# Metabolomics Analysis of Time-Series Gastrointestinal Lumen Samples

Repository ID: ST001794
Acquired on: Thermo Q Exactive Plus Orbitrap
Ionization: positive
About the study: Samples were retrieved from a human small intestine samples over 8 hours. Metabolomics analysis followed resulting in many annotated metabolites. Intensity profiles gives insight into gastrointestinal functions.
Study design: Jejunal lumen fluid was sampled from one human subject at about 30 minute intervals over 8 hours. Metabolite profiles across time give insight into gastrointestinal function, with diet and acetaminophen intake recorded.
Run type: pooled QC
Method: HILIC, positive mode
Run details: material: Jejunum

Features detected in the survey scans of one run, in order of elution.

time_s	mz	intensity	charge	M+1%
113	293.1139	2.5e5	-	-
114	74.0966	1.9e6	-	-
114	284.2955	8.8e5	1	16
114	613.3030	6.8e5	1	44
114	612.2954	3.6e5	-	-
114	214.1092	3.6e5	-	-
114	104.0708	2.4e5	-	-
114	214.1490	6.7e5	-	-
116	344.2287	3.4e5	1	11
116	124.0872	4.0e5	-	-
116	228.2692	3.2e5	-	-
117	520.3337	3.6e5	1	31
117	286.3111	2.7e6	1	19
117	346.1770	2.7e5	-	-
118	144.9825	2.2e6	1	5
118	135.1018	9.1e5	-	-
118	126.0916	3.4e5	-	-
118	217.1198	2.5e5	-	-
119	88.1123	9.3e5	-	-
119	388.2553	2.5e5	-	-
119	365.1386	2.4e5	-	-
120	92.0371	3.4e5	-	-
120	160.0972	2.4e5	-	-
121	60.0447	7.8e5	-	-
121	583.2563	1.0e6	1	44
121	242.2848	7.5e5	-	-
121	182.0818	2.4e5	-	-
121	244.2277	2.5e6	1	14
121	258.2798	5.5e5	-	-
123	74.0966	1.9e6	-	-
123	102.1280	1.3e6	-	-
124	135.1018	9.0e5	-	-
124	88.1123	8.8e5	-	-
124	60.0447	7.8e5	-	-
124	272.2338	5.9e5	1	18
124	214.1451	5.2e5	-	-
124	114.0916	3.9e5	-	-
124	100.1122	2.6e5	-	-
124	77.0386	2.0e6	1	8
124	228.2328	1.5e6	1	14
125	135.1018	9.2e5	-	-
125	214.0320	6.6e5	-	-
125	305.1504	3.0e5	1	14
126	214.1505	4.6e5	-	-
126	124.0872	4.2e5	-	-
126	74.0966	2.0e6	-	-
126	214.2531	1.5e6	1	19
126	198.1771	2.8e5	-	-
128	74.0966	2.1e6	-	-
128	230.2484	8.9e5	1	18
128	534.3651	4.2e5	1	30
128	60.0447	9.0e5	-	-
128	114.0916	4.4e5	-	-
128	77.0387	2.0e6	1	8
128	214.1475	6.4e5	-	-
128	562.3968	2.7e5	-	-
129	135.1018	1.0e6	-	-
131	60.0447	9.5e5	1	3
132	144.9825	1.8e6	1	6
132	61.0399	4.7e5	-	-
132	74.0965	2.0e6	-	-
132	490.9813	1.7e6	1	13
132	488.9843	1.0e6	1	15
132	101.0793	7.2e5	-	-
132	494.9748	2.7e5	-	-
133	123.1003	8.1e5	-	-
134	256.3004	1.2e6	1	20
134	123.1000	8.8e5	1	4
134	92.0371	3.0e5	-	-
134	522.0747	2.4e5	-	-
135	214.0303	5.1e5	-	-
135	74.0966	2.0e6	-	-
136	61.0399	5.3e5	-	-
136	454.3536	5.7e5	1	28
136	95.0493	5.0e5	-	-
137	426.3222	7.9e5	1	27
137	102.1279	1.3e6	-	-
137	383.4004	3.5e5	1	27
138	74.0966	2.0e6	-	-
139	86.0602	3.8e5	-	-
140	153.0662	2.0e6	-	-
140	60.0447	9.1e5	1	3
140	235.1808	3.1e5	-	-
140	86.0602	9.4e5	-	-
140	146.0815	6.3e5	-	-
140	480.3887	3.5e5	-	-
141	416.3168	1.2e6	1	33
141	346.1981	3.2e5	-	-
142	434.3274	1.1e6	1	30
142	479.3854	9.7e5	-	-
142	583.2563	1.1e6	1	37
142	88.1122	9.0e5	-	-
142	214.1502	5.1e5	-	-
142	381.1453	3.9e5	1	27
142	158.1908	3.4e5	-	-
142	198.1772	2.6e5	-	-
142	371.0437	2.4e5	1	15
143	164.1438	2.5e5	-	-
144	214.0366	3.1e5	-	-
145	180.1023	3.2e5	-	-
145	396.1121	2.6e5	1	29
145	60.0447	7.6e5	-	-
145	214.1091	3.0e5	-	-
146	135.1018	1.0e6	-	-
146	79.0214	3.4e5	-	-
146	74.0966	1.9e6	-	-
146	144.9825	1.6e6	-	-
146	102.1279	1.4e6	-	-
146	214.0304	5.1e5	-	-
147	77.0387	1.9e6	-	-
147	214.0326	6.6e5	-	-
147	214.1441	4.7e5	-	-
148	226.1082	3.0e5	-	-
148	214.0855	2.0e6	-	-
149	198.1772	2.7e5	-	-
149	214.1018	1.1e6	1	11
149	124.0872	3.9e5	-	-
150	101.0793	7.0e5	-	-
150	88.1122	8.2e5	-	-
151	378.1572	2.6e5	-	-
151	430.3901	3.5e5	-	-
151	301.1400	2.5e5	-	-
151	168.0659	5.4e5	-	-
153	150.1281	5.1e5	1	14
154	184.1336	6.7e5	1	12
154	426.3222	2.8e5	1	35
154	144.9825	1.6e6	-	-
154	434.3273	1.0e6	1	33
154	214.1448	4.8e5	-	-
155	479.3853	8.6e5	1	34
155	77.0387	1.8e6	-	-
155	416.3167	1.2e6	1	29
155	214.0356	4.3e5	-	-
155	74.0965	1.9e6	-	-
155	88.1122	8.6e5	-	-
155	60.0447	7.9e5	1	4
155	381.1452	4.5e5	-	-
156	135.1018	9.7e5	-	-
156	402.3587	4.0e5	-	-
158	74.0966	1.7e6	-	-
158	144.9825	1.6e6	-	-
158	298.0976	5.7e5	-	-
158	61.0399	4.4e5	-	-
158	102.1279	1.2e6	-	-
158	88.1122	7.9e5	-	-
158	138.0917	2.5e5	-	-
160	102.1279	1.2e6	-	-
160	184.1124	3.8e5	1	17
161	131.1626	1.1e6	1	3
161	142.1594	3.0e5	1	13
162	431.3852	7.4e5	1	29
163	74.0966	1.8e6	-	-
163	158.0816	3.6e5	-	-
163	60.0447	8.6e5	1	3
164	214.1472	6.2e5	-	-
164	144.9825	1.6e6	-	-
164	178.1231	5.5e5	1	14
165	196.1662	3.9e5	-	-
165	214.0854	2.1e6	-	-
166	74.0966	1.8e6	-	-
167	102.1280	1.2e6	-	-
167	214.0744	4.8e5	-	-
167	198.1772	2.7e5	-	-
168	242.1507	2.6e5	-	-
169	74.0966	1.9e6	-	-
169	102.1279	1.2e6	-	-
169	214.1017	1.1e6	1	10
169	199.1082	4.4e5	-	-
169	77.0388	1.7e6	1	8
169	136.1125	7.9e5	1	14
169	214.0298	4.5e5	-	-
169	340.2602	3.1e5	1	13
169	176.1074	1.1e6	1	12
169	214.1453	5.3e5	1	16
169	218.1183	3.0e5	-	-
170	127.0505	3.1e5	-	-
171	396.1927	2.9e5	1	25
172	61.0400	7.0e5	-	-
172	135.1019	1.0e6	1	8
172	214.0302	4.7e5	-	-
173	88.1123	7.6e5	-	-
173	338.1794	3.6e5	-	-
173	238.1465	3.6e5	-	-
174	74.0966	1.9e6	-	-
174	210.1150	9.2e5	-	-
174	215.0703	6.9e5	-	-
174	193.0882	3.9e5	-	-
174	190.1230	3.4e5	-	-
175	338.3426	2.0e6	1	24
175	534.3472	1.7e6	1	29
175	88.1123	8.3e5	-	-
175	481.2994	3.0e5	-	-
175	92.0371	2.5e5	-	-
175	62.0369	8.7e5	-	-
175	218.1183	3.3e5	-	-
176	247.1083	4.3e5	1	24
176	196.1663	3.7e5	-	-
176	150.0587	3.2e5	-	-
176	62.0435	2.0e6	-	-
177	274.1227	2.8e6	1	12
177	86.0602	3.4e5	-	-
177	447.3480	2.4e5	1	24
177	62.0433	1.9e6	-	-
177	62.0370	1.2e6	-	-
178	274.2749	6.1e5	1	23
178	214.0315	6.0e5	-	-
178	244.1339	1.1e6	1	17
178	398.3751	3.9e5	1	26
178	214.1092	2.7e5	-	-
179	124.0872	4.4e5	-	-
179	61.0490	6.9e5	-	-
180	77.0388	1.8e6	-	-
180	214.1019	9.6e5	-	-
181	198.1773	2.8e5	-	-
181	135.1019	1.0e6	-	-
182	214.0855	2.1e6	-	-
182	74.0966	1.9e6	-	-
182	571.3142	1.0e6	1	19
182	214.1441	4.6e5	-	-
184	351.1348	2.0e6	1	22
184	88.1123	8.6e5	-	-
184	431.3852	7.1e5	-	-
184	60.0447	9.0e5	-	-
184	198.1773	2.8e5	-	-
184	207.1786	2.7e5	-	-
185	230.2484	6.8e5	1	14
185	396.1927	3.0e5	1	29
186	102.1280	1.1e6	-	-
186	88.1123	9.0e5	-	-
187	214.0855	2.1e6	-	-
187	279.1710	8.0e5	1	16
187	198.1772	2.5e5	-	-
187	134.0967	2.7e5	-	-
188	135.1019	9.6e5	-	-
189	280.1551	7.8e5	1	19
190	214.1016	1.0e6	-	-
190	202.1443	2.6e5	-	-
190	164.1075	1.9e6	-	-
190	77.0387	1.8e6	1	6
190	135.1019	1.2e6	-	-
190	214.1475	6.6e5	-	-
190	214.0295	4.0e5	-	-
191	185.0925	2.8e5	-	-
192	88.1123	8.2e5	-	-
192	60.0447	7.8e5	-	-
192	61.0400	1.4e6	-	-
192	88.1123	8.2e5	-	-
193	74.0966	1.8e6	-	-
193	214.1442	4.1e5	-	-
193	230.1032	3.3e5	-	-
193	198.1773	3.3e5	-	-
194	214.0853	1.8e6	-	-
194	74.0966	1.7e6	-	-
194	214.0349	5.6e5	-	-
194	214.0808	1.7e6	-	-
194	114.0916	4.4e5	-	-
194	198.1815	2.4e5	-	-
195	431.3943	2.6e6	1	29
195	60.0447	8.2e5	-	-
195	88.1123	8.1e5	-	-
195	132.1023	4.9e5	-	-
195	102.1280	1.4e6	-	-
195	77.0388	1.8e6	-	-
195	214.0304	5.3e5	-	-
195	204.1026	4.1e5	-	-
196	74.0966	1.7e6	-	-
197	426.3587	9.3e5	1	29
197	61.0400	9.7e5	-	-
197	605.3349	2.6e5	-	-
198	91.0694	1.5e6	-	-
199	214.1477	7.2e5	1	11
199	334.1504	2.7e5	-	-
200	88.1123	9.2e5	1	5
200	149.1367	3.7e5	-	-
200	91.0694	2.2e6	1	4
200	77.0388	1.8e6	-	-
200	87.0442	3.8e5	-	-
201	214.0997	1.3e6	1	10
201	214.1023	1.2e6	1	10
201	95.0493	5.3e5	-	-
201	214.0356	5.2e5	1	9
201	214.1437	2.5e5	-	-
202	144.9825	1.4e6	-	-
202	123.1000	1.9e6	1	5
202	60.0447	9.0e5	-	-
202	266.1029	5.3e5	-	-
202	214.1092	2.9e5	-	-
203	301.2857	9.7e5	1	18
203	424.3430	3.9e5	1	29
204	191.0709	3.0e5	-	-
204	230.1031	3.8e5	-	-
204	140.0822	3.6e5	-	-
205	60.0447	7.9e5	-	-
205	61.0399	7.8e5	-	-
205	431.3848	6.9e5	1	25
205	400.3430	3.7e5	1	23
206	570.3108	5.8e5	1	33
207	214.1506	4.0e5	-	-
207	214.0855	1.9e6	-	-
207	60.0447	7.2e5	-	-
207	135.1019	1.2e6	-	-
208	74.0966	1.8e6	-	-
208	398.3273	3.1e5	1	34
209	214.1504	3.7e5	-	-
210	432.3972	3.6e5	1	12
211	135.1019	1.1e6	-	-
211	61.0399	6.4e5	-	-
211	319.1295	4.6e5	1	29
211	282.1190	1.4e6	1	14
211	214.1462	6.6e5	1	11
211	296.1347	4.9e5	-	-
211	176.1073	3.0e5	-	-
211	138.0917	2.8e5	-	-
212	431.3931	1.3e6	-	-
212	310.1504	5.8e5	1	17
212	287.0745	4.5e5	-	-
212	324.1659	2.8e5	-	-
213	114.0916	4.2e5	-	-
213	426.3587	5.9e5	1	26
213	164.1075	3.1e5	-	-
213	301.0901	2.7e5	-	-
214	60.0447	8.1e5	-	-
214	124.0872	4.0e5	-	-
215	195.0768	3.2e5	-	-
215	212.1036	7.6e5	1	11
216	342.2646	3.0e5	1	27
216	135.1018	9.7e5	-	-
216	226.1192	6.5e5	-	-
216	214.0296	4.4e5	-	-
217	534.3471	4.9e5	-	-
217	214.1494	5.9e5	-	-
218	214.0854	2.2e6	-	-
218	245.0960	2.8e5	-	-
218	220.1185	1.9e6	1	11
219	358.2961	1.5e6	1	22
219	88.1123	9.2e5	-	-
219	242.1003	2.6e5	-	-
219	101.0793	7.0e5	-	-
219	61.0400	6.4e5	-	-
220	382.2962	3.9e5	1	25
220	102.1280	2.0e6	-	-
221	375.3306	2.7e6	1	24
221	403.3622	1.7e6	1	31
221	135.1019	1.2e6	-	-
221	370.2961	1.0e6	1	25
221	356.2803	3.7e5	1	21
221	124.0872	3.7e5	-	-
221	372.3119	2.6e5	-	-
222	74.0966	1.7e6	-	-
222	214.1126	2.4e5	-	-
223	214.0296	3.9e5	-	-
224	178.1343	5.0e5	-	-
224	84.0639	2.6e5	-	-
225	214.1459	6.2e5	-	-
225	150.0917	2.1e6	-	-
226	144.9825	1.4e6	-	-
226	214.0356	4.5e5	-	-
226	465.3332	4.6e5	-	-
227	111.0919	3.6e5	-	-
228	92.0371	2.7e5	-	-
229	74.0966	1.8e6	-	-
229	135.1019	8.6e5	-	-
229	101.0793	7.8e5	-	-
229	342.2648	2.9e5	-	-
229	178.1231	8.0e5	1	11
229	139.0505	1.2e6	1	8
229	214.1093	3.1e5	-	-
230	214.1058	5.6e5	-	-
230	368.2803	4.7e5	1	26
231	60.0447	8.5e5	-	-
232	88.1123	9.0e5	-	-
232	470.2888	1.8e6	-	-
232	214.0319	6.8e5	-	-
232	200.1075	2.8e5	-	-
233	124.0872	4.2e5	-	-
233	358.2961	1.3e6	1	18
233	382.2961	3.6e5	1	28
233	112.0744	2.5e5	-	-
234	188.1075	1.5e6	1	18
234	479.3492	2.4e5	-	-
235	74.0966	1.7e6	-	-
235	135.1019	9.5e5	-	-
235	214.0345	5.4e5	-	-
235	375.3306	1.7e6	1	31
236	450.3130	1.0e6	-	-
236	60.0447	8.0e5	-	-
237	370.2961	7.5e5	1	25
237	471.2923	6.0e5	-	-
237	214.0744	5.0e5	-	-
237	895.6067	3.4e5	1	51
238	135.1018	1.0e6	-	-
238	108.0810	6.7e5	-	-
239	214.1454	5.7e5	-	-
239	144.9825	1.3e6	-	-
240	207.1387	4.1e5	-	-
240	108.0810	1.5e6	-	-
241	74.0966	1.8e6	-	-
241	114.0916	4.5e5	-	-
241	77.0388	1.8e6	1	7
241	214.1480	6.4e5	1	12
